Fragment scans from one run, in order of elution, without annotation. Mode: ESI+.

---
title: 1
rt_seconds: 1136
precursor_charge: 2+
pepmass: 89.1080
mz_array: [72.0816, 72.0453]
intensity_array: [100, 3]

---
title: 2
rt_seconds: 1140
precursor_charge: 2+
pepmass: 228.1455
mz_array: [228.1459, 169.0974, 98.0608, 141.1029, 211.1194, 99.0559, 107.8778, 96.2230, 70.0665, 87.8407, 77.0667, 101.1528, 184.4785, 96.0812, 77.9425, 88.0011, 88.0806, 80.7068, 74.0308, 71.0611, 70.6954, 118.4013, 96.8253, 73.8597, 74.0361, 71.0413, 88.0946, 92.2288]
intensity_array: [100, 43, 17, 11, 8, 8, 2, 2, 2, 2, 2, 2, 2, 2, 2, 2, 2, 2, 2, 1, 1, 1, 1, 1, 1, 1, 1, 1]

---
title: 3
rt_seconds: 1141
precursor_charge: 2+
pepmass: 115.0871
mz_array: [98.0607, 55.0551, 115.0873, 72.0815, 70.0661, 56.0139, 96.2235, 80.0703, 76.6989, 70.5842, 77.9396, 83.6637, 73.5424, 76.7056, 58.9340, 73.5181, 58.7951, 70.7922, 54.7637, 70.6395, 91.6217, 90.0257, 117.6871, 63.0239, 109.6370, 132.4532, 62.6640]
intensity_array: [100, 70, 55, 55, 15, 9, 5, 5, 5, 4, 4, 4, 4, 4, 3, 3, 3, 3, 3, 3, 3, 3, 3, 3, 3, 3, 3]

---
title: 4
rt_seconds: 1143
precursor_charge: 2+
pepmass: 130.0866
mz_array: [70.0660, 84.0815, 130.0866, 56.0504, 80.4586, 86.3670, 80.4244, 77.0184, 80.4689, 77.0676, 73.8906, 80.4007]
intensity_array: [100, 98, 79, 3, 3, 2, 2, 2, 2, 2, 2, 2]

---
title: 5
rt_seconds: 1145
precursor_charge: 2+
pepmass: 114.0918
mz_array: [114.0918, 79.0550, 96.0812, 69.0707, 86.3663, 68.0503, 55.0551, 73.8721, 96.2299, 96.4110, 73.7886, 132.6774, 73.8117, 72.0817, 70.6976, 131.2605, 88.0206, 71.0008, 77.0994, 77.9445, 73.8005, 87.9445, 80.4878, 106.5272, 107.8777, 87.8510, 76.9964, 97.0653]
intensity_array: [100, 7, 6, 5, 1, 1, 1, 1, 1, 1, 1, 1, 1, 1, 1, 1, 1, 1, 1, 1, 1, 1, 1, 1, 1, 1, 1, 1]

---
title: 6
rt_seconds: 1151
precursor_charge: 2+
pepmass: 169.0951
mz_array: [169.0955, 152.0706, 134.0601, 79.3546, 79.4768, 76.2514, 64.4156, 76.1794, 95.4127, 79.3897, 79.5810, 87.0101, 86.9557, 72.9887, 141.1027, 86.8642, 86.7536, 60.5084, 87.0021, 86.3628, 79.5977, 107.7302, 70.1263, 132.4802, 61.8877, 140.6730, 83.1071, 64.9200]
intensity_array: [100, 44, 19, 5, 5, 5, 5, 5, 5, 5, 5, 5, 5, 5, 4, 4, 4, 4, 4, 4, 4, 4, 4, 4, 4, 4, 4, 4]

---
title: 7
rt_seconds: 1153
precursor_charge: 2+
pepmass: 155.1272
mz_array: [90.0953, 137.1036, 155.1272, 60.0574]
intensity_array: [100, 52, 12, 6]

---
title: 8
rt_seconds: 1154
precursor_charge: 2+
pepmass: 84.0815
mz_array: [84.0815, 56.0504, 67.0550, 77.9502, 76.8472, 54.1316, 58.9398, 73.5564, 67.5920, 55.0551, 76.5324, 96.0498, 82.0662, 52.4205, 100.8294, 96.2352, 73.4994, 80.0259, 67.8936, 73.6729, 73.6181, 70.5945, 65.2291, 50.3953, 73.5223, 75.8114, 52.4609, 58.9113]
intensity_array: [100, 16, 1, 1, 1, 1, 1, 1, 1, 1, 1, 1, 1, 1, 1, 1, 1, 1, 1, 1, 1, 1, 1, 1, 1, 1, 1, 1]

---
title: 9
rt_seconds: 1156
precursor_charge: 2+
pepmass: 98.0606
mz_array: [55.0551, 56.9657, 98.0606, 56.0140, 74.0107, 77.0196, 80.5508, 68.1756, 73.9997, 71.0384, 84.1191, 73.9834, 68.1959, 54.1281, 77.1561, 77.1983, 77.1633, 87.9832, 73.9230, 74.0053, 88.0425, 80.4900, 73.8231, 73.9632, 73.9768, 96.5308, 68.1125, 73.9396]
intensity_array: [100, 65, 61, 53, 8, 7, 7, 7, 7, 6, 6, 6, 6, 5, 5, 5, 5, 5, 5, 5, 5, 5, 5, 5, 5, 5, 5, 5]

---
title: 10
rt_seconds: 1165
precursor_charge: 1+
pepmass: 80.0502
mz_array: [80.0503, 53.0395]
intensity_array: [100, 2]

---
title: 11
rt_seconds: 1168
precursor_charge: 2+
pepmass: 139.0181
mz_array: [56.9658, 77.9388, 88.0213, 80.5781, 84.1546, 77.1266, 74.0004, 80.5377, 73.9647, 80.5324, 73.9486, 86.3600, 92.1608, 106.5026, 84.1980, 159.0590, 77.1488, 88.1104, 73.9779, 73.9601, 77.3347, 70.6918, 80.5623, 64.4145, 84.1237, 77.1816, 73.9274, 107.8774]
intensity_array: [100, 36, 34, 32, 31, 30, 29, 29, 28, 28, 26, 23, 23, 23, 23, 23, 22, 22, 22, 22, 21, 21, 21, 21, 21, 20, 20, 20]

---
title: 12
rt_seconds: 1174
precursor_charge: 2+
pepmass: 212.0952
mz_array: [212.0952, 58.0660, 195.1126, 72.0815, 90.0919, 123.0113, 88.0764, 168.0693, 70.0659, 59.0499]
intensity_array: [100, 5, 4, 4, 3, 3, 2, 1, 1, 1]

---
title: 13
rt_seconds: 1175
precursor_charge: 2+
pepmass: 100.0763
mz_array: [100.0762, 83.0862, 56.0504, 55.0551, 82.0658, 72.0815, 79.8041, 79.7215, 96.2260, 58.9348, 79.9479, 86.3618, 76.4454, 79.8794, 91.2281, 73.2176, 83.4301, 76.3906, 79.7449]
intensity_array: [100, 16, 12, 10, 4, 1, 1, 1, 1, 1, 1, 1, 1, 1, 1, 1, 1, 1, 1]

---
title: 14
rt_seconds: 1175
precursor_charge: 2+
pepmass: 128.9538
mz_array: [128.9537, 62.9826, 84.0814, 94.0417, 79.3199, 79.4493, 82.8833, 99.8649, 86.6925, 132.3666, 77.9382, 72.8649, 96.2179, 86.8567, 75.9583, 107.8722, 90.7702, 83.0365, 79.3374, 82.9016, 72.8348, 95.1665, 79.4635, 79.3037, 75.9979, 82.7727, 86.7558, 82.9498]
intensity_array: [100, 20, 12, 5, 3, 3, 3, 3, 3, 3, 3, 3, 3, 3, 3, 3, 3, 3, 3, 3, 3, 3, 3, 2, 2, 2, 2, 2]

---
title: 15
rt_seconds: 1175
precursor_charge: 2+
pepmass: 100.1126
mz_array: [83.0861, 56.0504, 55.0551, 100.1125, 82.0657, 72.0816, 79.2676, 75.8814, 82.8330, 58.9330, 67.0864, 75.9279, 72.8262, 79.0781, 70.6897, 95.0652, 75.8433, 95.0230, 86.4864, 82.6306, 86.6128, 79.3419, 75.9608, 77.7444, 86.7119, 75.7984, 77.9527, 57.0707]
intensity_array: [100, 53, 52, 25, 17, 5, 5, 4, 4, 4, 4, 4, 4, 4, 4, 3, 3, 3, 3, 3, 3, 3, 3, 3, 3, 3, 3, 3]

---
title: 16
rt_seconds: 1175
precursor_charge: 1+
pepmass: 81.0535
mz_array: [81.0535, 54.0427]
intensity_array: [100, 1]

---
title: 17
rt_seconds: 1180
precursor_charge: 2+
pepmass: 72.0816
mz_array: [72.0816, 73.7164, 80.2672, 83.8721, 87.7253, 80.2619, 76.8847, 86.3542, 73.7583, 67.9362, 76.8377, 73.6724, 73.7118, 67.8973, 73.6669, 65.2960, 73.7622]
intensity_array: [100, 1, 1, 1, 1, 1, 1, 1, 1, 1, 1, 1, 1, 1, 1, 1, 1]

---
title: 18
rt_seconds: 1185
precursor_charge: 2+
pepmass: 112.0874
mz_array: [95.0610, 112.0874, 68.0505, 83.0610]
intensity_array: [100, 35, 7, 6]

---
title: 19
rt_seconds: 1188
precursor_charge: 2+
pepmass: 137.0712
mz_array: [137.0711, 94.0658, 110.0603, 92.0500, 96.0450, 80.3389, 76.9542, 73.7837, 73.8218, 76.9864, 70.8289, 90.0950, 86.3631, 107.8767, 77.9411, 67.0552, 154.5455, 76.9952, 96.3647, 80.3824, 58.9349, 80.3773, 76.9596, 91.9377, 91.9845, 83.9773, 77.0505, 70.8579]
intensity_array: [100, 15, 4, 3, 3, 1, 1, 1, 1, 1, 1, 1, 1, 1, 1, 1, 1, 1, 1, 1, 1, 1, 1, 1, 1, 1, 1, 1]

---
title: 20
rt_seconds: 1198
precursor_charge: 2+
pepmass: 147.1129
mz_array: [84.0814, 130.0862, 79.7232, 147.1136, 79.6486, 87.0922, 83.3996, 54.1238, 76.3687, 86.3576, 58.9327, 70.0658, 83.4374, 77.9370, 79.7786, 107.8755, 135.9954, 165.0790, 76.4487, 138.5524, 83.1690, 76.5093, 107.8859, 83.2244, 154.8776, 121.7834, 64.9364, 73.2965]
intensity_array: [100, 54, 6, 6, 6, 5, 5, 5, 5, 5, 5, 5, 5, 5, 5, 4, 4, 4, 4, 4, 4, 4, 4, 4, 4, 4, 4, 4]

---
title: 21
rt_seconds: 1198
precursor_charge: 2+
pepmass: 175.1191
mz_array: [175.1191, 70.0659, 116.0708, 60.0565, 158.0925, 130.0978, 86.0971, 86.3589, 72.0814, 79.3484, 76.0474, 107.8770]
intensity_array: [100, 83, 32, 31, 12, 10, 2, 2, 2, 2, 2, 2]

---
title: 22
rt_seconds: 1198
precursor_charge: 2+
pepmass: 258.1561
mz_array: [258.1563, 199.1080, 214.1301, 98.0604, 155.0819, 70.0660, 71.0500, 241.1288, 125.0713, 197.1041, 127.0865, 85.0405, 107.8739, 79.9541, 153.6562, 76.4948, 181.5408, 80.0493, 70.4626, 76.6889, 97.0757, 79.8955, 131.7427, 184.4702, 76.4787, 87.2876, 79.8297, 70.4577]
intensity_array: [100, 20, 13, 12, 7, 7, 7, 6, 5, 2, 2, 2, 2, 2, 2, 2, 2, 2, 2, 1, 1, 1, 1, 1, 1, 1, 1, 1]

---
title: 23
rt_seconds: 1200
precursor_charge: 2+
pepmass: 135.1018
mz_array: [73.0657, 83.2369, 59.0503, 77.9355, 79.6879, 96.2186, 79.6622, 79.6573, 79.6516, 91.1659, 83.2316, 83.2504, 87.0986, 76.2990, 87.0690, 132.7240, 95.6149, 95.5705, 76.2426, 79.5534, 64.4088, 70.6891, 73.1620, 79.6752, 154.8027, 79.7040, 137.9844, 83.2696]
intensity_array: [100, 29, 29, 24, 23, 22, 21, 20, 19, 19, 19, 17, 17, 17, 17, 16, 16, 16, 15, 15, 15, 15, 15, 15, 14, 14, 14, 13]

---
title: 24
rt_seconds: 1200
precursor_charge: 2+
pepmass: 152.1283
mz_array: [59.0500, 135.1016, 73.0657, 117.0914, 89.0603, 134.0602, 107.8726, 96.2220, 153.9513, 76.5364, 86.3562, 76.4903, 131.9964, 79.8767, 73.4253, 73.3384, 77.9380, 73.3578, 67.8275, 73.3912, 73.5824, 153.9652, 58.9324, 73.5969, 73.6048, 76.5948, 83.7572]
intensity_array: [100, 18, 17, 14, 9, 4, 4, 3, 3, 3, 3, 2, 2, 2, 2, 2, 2, 2, 2, 2, 2, 2, 2, 2, 2, 2, 2]

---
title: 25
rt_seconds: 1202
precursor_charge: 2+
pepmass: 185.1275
mz_array: [185.1275, 75.0764, 64.0510, 122.0850, 167.1035, 138.1053, 80.0820, 77.0917, 96.2231, 80.0625, 107.8745, 73.5510, 159.0623, 105.9081, 76.7100, 73.5388, 83.6815, 70.6040, 87.5011, 73.5466, 87.5293, 73.5965, 58.9353, 96.0593, 70.6936, 76.7796, 80.0992, 76.7310]
intensity_array: [100, 79, 36, 24, 16, 11, 3, 3, 3, 3, 3, 2, 2, 2, 2, 2, 2, 2, 2, 2, 2, 2, 2, 2, 2, 2, 2, 2]

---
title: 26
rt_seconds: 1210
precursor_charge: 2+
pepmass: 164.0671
mz_array: [100.0249, 118.0351, 82.0145, 123.0408, 121.7823, 141.0507, 107.8758, 77.9400, 73.8661]
intensity_array: [100, 36, 24, 12, 3, 3, 3, 2, 2]

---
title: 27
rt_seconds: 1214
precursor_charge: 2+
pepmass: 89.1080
mz_array: [72.0816, 72.0453]
intensity_array: [100, 3]

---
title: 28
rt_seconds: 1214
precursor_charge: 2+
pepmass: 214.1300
mz_array: [214.1299, 155.0816, 98.0606, 85.0403, 127.0868, 197.1030, 70.0658, 60.0566, 96.2251, 154.0975, 154.0761, 70.6978, 132.0938, 80.1369, 91.7054, 73.4092, 58.9367, 76.6563, 83.5382, 73.4668, 77.9418, 83.9549, 91.5395, 96.2994, 80.1446, 73.5784, 54.1290, 70.7459]
intensity_array: [100, 49, 19, 13, 12, 10, 3, 2, 2, 2, 2, 2, 2, 2, 2, 2, 2, 1, 1, 1, 1, 1, 1, 1, 1, 1, 1, 1]

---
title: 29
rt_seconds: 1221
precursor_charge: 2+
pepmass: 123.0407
mz_array: [100.0251, 118.0360, 82.0145, 86.3680, 73.8821, 80.0502, 77.9481, 96.2300, 77.0578, 77.1369, 80.4170, 73.8772, 80.5508, 77.1632, 77.7427, 77.0530, 70.8936, 80.4225, 73.9972, 70.8659, 80.4430, 73.8641, 84.0566, 53.5063, 77.0336, 84.0412, 70.8769, 87.9188]
intensity_array: [100, 33, 22, 10, 9, 8, 8, 7, 7, 7, 7, 6, 6, 6, 6, 6, 6, 6, 6, 5, 5, 5, 5, 5, 5, 5, 5, 5]

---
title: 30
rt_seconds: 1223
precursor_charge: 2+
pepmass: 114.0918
mz_array: [114.0917, 79.0548, 69.0707, 96.0813, 76.9870, 97.0654, 70.8570, 77.1396, 68.0505, 77.2194, 58.9356, 83.9149, 73.7397, 68.1792, 70.6952, 73.8405, 107.4297, 77.2556, 80.5668, 73.9130, 73.8180, 81.2576, 124.4469, 73.9561, 67.6300, 62.9071]
intensity_array: [100, 9, 8, 4, 1, 1, 1, 1, 1, 1, 1, 1, 1, 1, 1, 1, 1, 1, 1, 1, 1, 1, 1, 1, 1, 1]

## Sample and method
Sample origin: Homo sapiens
MS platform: Thermo Q Exactive HF hybrid Orbitrap
Study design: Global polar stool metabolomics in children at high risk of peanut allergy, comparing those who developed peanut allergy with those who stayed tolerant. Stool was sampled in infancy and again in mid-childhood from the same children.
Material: feces
Clinical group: not peanut allergic (tolerant)
Time: infancy
This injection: allergic infant: Tolerant infant; chromatography: HILIC; SeQuant ZIC-pHILIC (150 x 2.1 mm,5um)
Study: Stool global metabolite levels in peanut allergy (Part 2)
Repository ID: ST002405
